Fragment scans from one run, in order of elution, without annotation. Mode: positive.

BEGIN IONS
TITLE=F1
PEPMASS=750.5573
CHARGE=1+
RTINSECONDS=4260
95.0856 100
97.1012 77
109.1016 60
111.1167 75
121.1017 29
123.1170 39
133.1021 30
135.1160 36
137.1330 36
177.1646 26
238.9114 26
531.1728 27
576.5101 25
576.7534 26
628.2323 27
677.1155 33
715.6700 58
716.1589 28
718.3127 31
732.7717 76
733.6910 79
742.4951 30
END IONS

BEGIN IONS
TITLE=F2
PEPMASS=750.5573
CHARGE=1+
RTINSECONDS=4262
364.3470 1
390.3543 3
623.1630 1
663.7592 3
664.7626 1
665.6230 1
666.7739 1
674.7491 1
684.8760 2
690.7159 5
691.6393 2
692.7834 3
700.8345 2
704.8082 1
707.8881 1
708.7944 2
714.7294 4
715.7695 3
731.8903 13
732.8363 36
733.8126 100
734.5000 3
END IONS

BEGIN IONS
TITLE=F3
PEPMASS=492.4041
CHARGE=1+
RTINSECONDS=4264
97.0646 40
109.1013 65
175.1122 100
270.2416 50
END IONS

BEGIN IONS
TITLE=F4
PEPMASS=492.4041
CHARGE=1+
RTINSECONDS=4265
267.1882 3
389.3579 2
405.3313 4
416.3636 2
429.3224 3
430.3696 2
432.4223 12
433.4884 7
434.4139 10
436.4865 4
437.4136 3
442.6813 2
446.4921 5
447.4052 100
448.3521 5
451.3293 3
456.5291 6
457.4143 8
464.5331 3
474.4325 57
475.3860 34
476.3583 2
END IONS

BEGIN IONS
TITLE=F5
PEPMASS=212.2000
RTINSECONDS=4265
98.0573 9
112.1109 4
122.1412 3
123.1407 7
128.0814 2
139.1698 4
140.1275 5
141.0871 13
148.0782 3
152.1222 100
153.1328 15
154.1582 8
155.1745 11
166.1987 3
168.1940 3
170.1712 11
171.0335 3
179.1268 4
183.1930 6
184.1450 5
194.1952 54
195.1007 25
END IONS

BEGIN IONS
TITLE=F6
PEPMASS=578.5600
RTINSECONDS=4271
95.0856 2
97.1012 1
109.1012 1
121.1011 1
123.1168 1
135.1170 1
578.5654 100
END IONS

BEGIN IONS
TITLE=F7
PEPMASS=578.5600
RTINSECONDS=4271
239.2532 10
559.6744 19
560.6512 56
561.6454 100
END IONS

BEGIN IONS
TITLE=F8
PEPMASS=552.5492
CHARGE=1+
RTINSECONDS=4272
239.2872 21
496.4118 62
534.5565 100
535.6313 79
END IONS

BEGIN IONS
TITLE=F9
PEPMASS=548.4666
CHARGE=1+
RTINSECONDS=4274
133.1012 100
134.1045 33
END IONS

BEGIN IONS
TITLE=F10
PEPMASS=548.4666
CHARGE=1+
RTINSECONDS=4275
133.1081 50
134.1180 18
488.4258 13
490.4957 17
529.7529 12
530.6543 96
531.6593 100
END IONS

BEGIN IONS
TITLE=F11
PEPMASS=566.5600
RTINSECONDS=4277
95.0858 1
566.5653 100
END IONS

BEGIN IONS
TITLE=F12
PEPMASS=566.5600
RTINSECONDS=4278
547.7328 6
548.6838 27
549.6970 100
END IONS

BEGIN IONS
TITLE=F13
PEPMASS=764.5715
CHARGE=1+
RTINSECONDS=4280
465.4401 3
491.5013 1
493.5422 4
508.7095 2
521.6147 2
525.8801 1
565.4622 1
575.6477 1
623.6279 2
677.8350 3
690.7638 1
704.5686 6
705.5105 2
706.7946 4
714.0427 1
715.0890 1
728.6650 2
729.8201 3
745.9163 9
746.8912 42
747.8574 100
756.0646 1
END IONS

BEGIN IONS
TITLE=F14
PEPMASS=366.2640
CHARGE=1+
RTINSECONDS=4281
125.0281 92
188.8557 68
207.1457 94
213.7742 84
226.8685 91
254.9930 83
321.0964 100
325.7000 97
359.9271 94
END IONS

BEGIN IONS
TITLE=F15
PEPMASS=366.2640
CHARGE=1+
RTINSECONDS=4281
125.1631 6
166.1456 7
194.8721 4
223.1739 4
237.2042 7
239.2733 4
279.2326 12
289.3511 8
291.2764 4
293.3441 3
306.3144 14
307.2595 9
308.8831 17
310.0822 21
324.3499 8
326.1444 3
332.3400 4
334.3043 3
340.2332 12
348.3274 100
349.4284 72
350.4003 6
END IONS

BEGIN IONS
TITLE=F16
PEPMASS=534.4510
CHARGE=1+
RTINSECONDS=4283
533.4911 26
534.5024 100
534.5970 6
534.6636 1
END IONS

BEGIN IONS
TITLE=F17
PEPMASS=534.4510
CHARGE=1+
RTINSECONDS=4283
474.4417 14
476.3721 13
516.5276 100
517.4644 83
END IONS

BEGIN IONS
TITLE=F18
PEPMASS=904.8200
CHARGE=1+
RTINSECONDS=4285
602.7772 3
603.7839 34
604.7443 94
605.6709 100
606.7767 3
607.6724 2
870.0166 2
887.0394 5
887.9819 32
END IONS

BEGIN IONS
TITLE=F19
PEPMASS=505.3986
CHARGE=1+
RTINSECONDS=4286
197.2416 3
253.1256 8
283.2334 6
321.2859 5
337.3484 3
387.3761 3
405.4371 3
408.4174 8
429.4534 6
431.5048 3
445.4490 15
447.0943 9
447.9094 6
461.7775 4
463.6746 5
469.4889 16
470.5066 6
487.5399 100
488.4844 28
489.3193 3
497.2513 10
497.9662 3
END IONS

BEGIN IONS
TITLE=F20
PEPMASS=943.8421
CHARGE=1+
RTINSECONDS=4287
531.5540 5
658.9073 5
659.7219 5
673.9294 10
686.3828 5
687.8376 5
857.0332 4
858.9523 6
868.0121 5
869.9984 4
872.7632 4
882.1023 5
883.8092 40
885.1017 7
886.0667 13
899.1945 7
901.0002 5
907.9801 15
909.1053 6
925.3674 43
926.0903 100
926.9030 29
END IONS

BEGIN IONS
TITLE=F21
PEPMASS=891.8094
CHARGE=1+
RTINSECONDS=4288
591.7183 13
592.7817 17
593.8140 4
594.5465 5
603.7576 7
604.8199 10
606.8025 9
607.6754 6
609.8221 6
617.8052 5
618.7202 5
621.7680 5
634.8342 18
635.8641 26
663.8733 9
831.7909 12
832.9324 6
833.8932 6
856.0908 4
856.9091 6
874.0168 100
874.9442 30
END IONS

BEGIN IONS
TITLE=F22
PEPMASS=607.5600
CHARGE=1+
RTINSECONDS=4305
249.3132 10
267.3352 73
495.4902 13
551.4788 100
588.7623 14
589.7596 65
590.8010 32
END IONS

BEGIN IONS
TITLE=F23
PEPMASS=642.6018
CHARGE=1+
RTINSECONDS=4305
95.0856 1
97.1015 1
109.1012 1
624.6523 1
642.5969 100
END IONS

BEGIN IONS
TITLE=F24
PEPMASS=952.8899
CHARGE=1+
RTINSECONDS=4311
603.7705 6
605.6777 10
607.7321 95
621.4412 26
651.6931 23
655.7941 5
679.7890 10
845.7501 61
863.8586 6
875.7651 63
892.8466 20
893.8157 12
895.1298 8
896.0240 6
905.2218 7
905.9240 48
911.1671 5
917.0444 11
918.0989 17
934.3268 12
935.2347 64
936.0236 100
END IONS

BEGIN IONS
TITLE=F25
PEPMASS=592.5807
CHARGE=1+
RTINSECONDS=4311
591.4425 1
591.5695 37
592.3098 1
592.3718 1
592.5809 100
592.6897 2
592.7794 1
592.8596 1
END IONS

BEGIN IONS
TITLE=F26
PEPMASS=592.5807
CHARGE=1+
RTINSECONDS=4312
573.9789 15
574.6854 49
575.6593 100
END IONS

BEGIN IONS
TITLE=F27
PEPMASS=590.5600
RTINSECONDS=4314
589.5544 32
590.1575 1
590.1998 1
590.2440 1
590.2875 1
590.3292 1
590.3750 1
590.5662 100
590.6560 34
590.7617 1
590.8078 1
590.8497 1
590.8947 1
590.9364 1
590.9826 1
END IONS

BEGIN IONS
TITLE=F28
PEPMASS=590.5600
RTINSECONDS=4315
572.8206 57
573.6686 100
END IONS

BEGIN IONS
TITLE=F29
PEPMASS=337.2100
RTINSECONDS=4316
123.1500 5
135.0376 4
136.9886 5
165.2155 4
199.0797 6
217.0548 4
221.1064 4
225.1274 7
237.2994 7
249.2450 8
275.3152 5
276.2657 6
277.2125 75
279.2404 12
281.2709 5
291.2743 9
295.1991 23
301.3500 7
302.2057 6
309.2028 5
319.2705 100
320.2943 28
END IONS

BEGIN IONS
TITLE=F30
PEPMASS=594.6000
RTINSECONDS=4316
593.5852 43
594.2289 1
594.2750 1
594.3159 1
594.3615 1
594.4119 1
594.5966 100
594.7559 1
594.8002 1
594.8411 1
594.8867 1
594.9299 1
END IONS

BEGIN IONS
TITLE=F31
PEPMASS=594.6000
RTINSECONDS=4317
576.6413 88
577.6503 100
END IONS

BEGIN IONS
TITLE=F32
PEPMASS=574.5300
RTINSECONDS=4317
573.5228 30
573.6252 1
574.1754 1
574.2160 1
574.2574 1
574.3015 1
574.3367 1
574.3899 1
574.5344 100
574.7188 1
574.7997 1
574.8395 1
END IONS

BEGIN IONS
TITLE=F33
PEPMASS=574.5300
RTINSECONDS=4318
555.7254 28
556.6954 88
557.6575 100
END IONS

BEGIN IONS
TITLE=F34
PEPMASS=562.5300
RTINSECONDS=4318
561.5221 32
562.3026 1
562.3449 1
562.5337 100
562.6221 5
562.7492 1
END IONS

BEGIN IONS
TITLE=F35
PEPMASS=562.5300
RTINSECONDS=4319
543.6618 19
544.6509 100
545.6059 95
END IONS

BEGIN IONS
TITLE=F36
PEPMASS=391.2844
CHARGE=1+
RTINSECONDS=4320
113.1033 38
149.0440 90
149.8641 2
167.0529 18
261.2377 17
279.1820 100
279.8983 1
373.3827 1
END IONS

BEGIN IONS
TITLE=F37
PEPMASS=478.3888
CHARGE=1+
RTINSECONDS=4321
168.0003 3
213.1332 5
255.2074 5
269.3056 5
281.1912 4
372.3748 4
373.3740 5
391.3362 6
400.3982 4
415.2717 4
417.4750 6
418.4549 19
419.2696 10
420.2640 15
421.4428 8
432.5254 4
433.3070 11
434.3773 6
436.4279 8
442.9716 26
460.3463 100
461.3661 80
END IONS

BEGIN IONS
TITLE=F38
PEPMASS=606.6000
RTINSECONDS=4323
95.0856 2
97.1012 2
109.1013 2
111.1169 1
121.1011 1
123.1169 1
135.1167 1
265.2524 1
266.2551 1
267.2684 1
606.5989 100
END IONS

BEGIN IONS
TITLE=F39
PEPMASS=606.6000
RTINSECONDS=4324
265.2563 36
267.2643 25
588.6850 83
589.6663 100
END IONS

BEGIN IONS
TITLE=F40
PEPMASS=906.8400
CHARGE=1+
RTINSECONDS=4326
577.7093 2
578.6943 4
579.6771 4
603.7554 17
604.7822 54
605.7759 90
606.7278 94
607.6704 100
608.5293 4
609.7084 2
625.7048 2
632.7339 4
633.7518 4
871.9806 1
889.1182 4
889.9888 27
890.8723 1
END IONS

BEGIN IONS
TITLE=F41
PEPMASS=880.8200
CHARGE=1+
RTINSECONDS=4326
551.6514 3
552.6917 3
553.6523 3
577.6974 22
578.7064 78
579.6746 100
580.6851 60
581.6854 63
582.6044 1
592.8749 1
599.7235 1
605.7290 18
606.7062 73
607.6874 89
608.8875 2
609.7966 1
635.8179 1
863.0383 5
863.9883 21
END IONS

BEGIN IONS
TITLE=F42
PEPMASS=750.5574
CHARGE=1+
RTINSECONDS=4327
390.3598 3
479.5171 2
494.5746 2
624.0405 2
651.7452 2
663.6094 2
683.9423 2
684.9182 2
690.0607 2
690.8363 3
691.9182 2
692.6812 2
699.8539 1
700.8798 1
705.8793 2
714.1278 2
714.8042 2
715.8180 3
731.7966 16
732.8330 43
733.8269 100
735.1862 2
END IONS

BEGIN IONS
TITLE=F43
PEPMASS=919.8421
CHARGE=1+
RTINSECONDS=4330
579.6882 4
592.7307 4
604.7749 4
619.6901 8
620.8229 15
631.7837 3
634.7518 4
635.8236 12
645.7976 5
662.9592 16
663.9231 40
667.6200 5
677.8495 6
681.7964 4
691.0377 5
691.9434 9
859.9043 7
861.9188 5
884.0087 5
884.9409 10
902.0455 100
902.9644 22
END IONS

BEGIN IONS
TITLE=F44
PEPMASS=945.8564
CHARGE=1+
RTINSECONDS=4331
527.3572 4
632.8608 5
633.6107 4
637.6927 5
646.7365 6
660.9508 9
689.8186 9
693.5150 5
707.9049 4
871.7225 6
885.8323 35
887.9148 12
893.1393 4
900.0881 5
901.5873 9
902.3414 4
903.8834 4
909.9501 11
911.0479 10
927.4604 38
928.0695 100
929.0120 47
END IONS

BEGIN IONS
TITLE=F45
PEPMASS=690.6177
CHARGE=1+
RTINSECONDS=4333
369.4291 15
603.7664 4
614.5784 4
624.6390 4
630.6420 9
631.5807 4
632.6053 7
639.8968 7
640.9041 6
648.0434 4
654.7970 16
655.7217 6
671.9363 27
672.8349 100
673.7416 74
END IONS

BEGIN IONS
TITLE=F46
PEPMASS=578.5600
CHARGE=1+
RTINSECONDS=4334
95.0857 1
97.1013 1
109.1013 1
121.1012 1
135.1167 1
578.5654 100
END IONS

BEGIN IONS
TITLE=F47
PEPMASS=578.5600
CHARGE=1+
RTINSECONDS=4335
265.3067 12
559.7391 20
560.6964 48
561.6658 100
END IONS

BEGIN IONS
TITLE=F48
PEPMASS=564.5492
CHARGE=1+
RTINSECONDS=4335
563.4189 1
563.5381 38
563.9606 1
564.1611 1
564.2012 1
564.2421 1
564.2823 1
564.3227 1
564.3635 1
564.5496 100
564.7274 1
564.7692 1
564.8088 1
564.8907 1
END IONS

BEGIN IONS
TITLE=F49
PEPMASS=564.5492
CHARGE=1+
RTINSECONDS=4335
545.7803 6
546.6493 27
547.6292 100
END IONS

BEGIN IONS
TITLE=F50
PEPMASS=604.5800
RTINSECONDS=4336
95.0856 1
97.1013 1
109.1012 1
121.1012 1
604.5813 100
END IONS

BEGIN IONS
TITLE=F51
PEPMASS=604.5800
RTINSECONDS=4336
585.9014 19
586.7516 73
587.6904 100
END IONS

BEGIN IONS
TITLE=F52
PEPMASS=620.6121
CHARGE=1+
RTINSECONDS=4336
619.4906 1
619.6005 36
620.3461 1
620.3889 1
620.6124 100
620.7958 1
620.8323 1
620.8800 1
620.9240 1
END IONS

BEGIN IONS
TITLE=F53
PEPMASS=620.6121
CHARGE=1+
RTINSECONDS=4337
602.6815 85
603.7311 100
END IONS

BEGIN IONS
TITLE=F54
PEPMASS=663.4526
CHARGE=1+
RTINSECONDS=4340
551.5042 14
607.5443 100
644.7471 2
645.8752 5
END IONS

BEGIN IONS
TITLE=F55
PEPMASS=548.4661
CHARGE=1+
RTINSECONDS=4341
133.1014 100
END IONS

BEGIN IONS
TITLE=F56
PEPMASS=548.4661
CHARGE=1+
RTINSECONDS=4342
490.4195 15
512.7772 16
529.6832 20
530.5703 100
531.5339 76
END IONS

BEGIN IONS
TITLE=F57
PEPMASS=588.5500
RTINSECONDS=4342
587.5386 27
587.6461 1
588.2745 1
588.3220 1
588.3625 1
588.5503 100
588.7066 1
588.7529 1
588.7932 1
588.8366 1
588.8803 1
588.9233 1
END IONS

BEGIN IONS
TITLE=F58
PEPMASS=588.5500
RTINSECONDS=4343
570.6405 86
571.6229 100
END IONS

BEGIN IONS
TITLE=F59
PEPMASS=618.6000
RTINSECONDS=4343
617.4587 1
617.5844 33
618.2478 1
618.2938 1
618.3408 1
618.3870 1
618.5961 100
618.7582 1
618.8060 1
618.8515 1
618.8994 1
618.9446 1
618.9918 1
619.0392 1
END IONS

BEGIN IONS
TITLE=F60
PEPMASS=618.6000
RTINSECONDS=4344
600.7021 100
601.7220 99
END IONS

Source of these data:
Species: Mus musculus; MERS coronavirus
MS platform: LTQ Orbitrap Velos
This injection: dose: 5x10^4 pfu; method: lipidomics LC-MS/MS positive mode, LTQ Orbitrap Velos, HSS T3; material: lung; treatment: icMERS-CoV MA1 infection, 5x10^4 pfu; time: day 7; strain: C57BL/6J-hDPP4
Data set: Mouse lung lipidome response to an icMERS coronavirus MM001
Tags: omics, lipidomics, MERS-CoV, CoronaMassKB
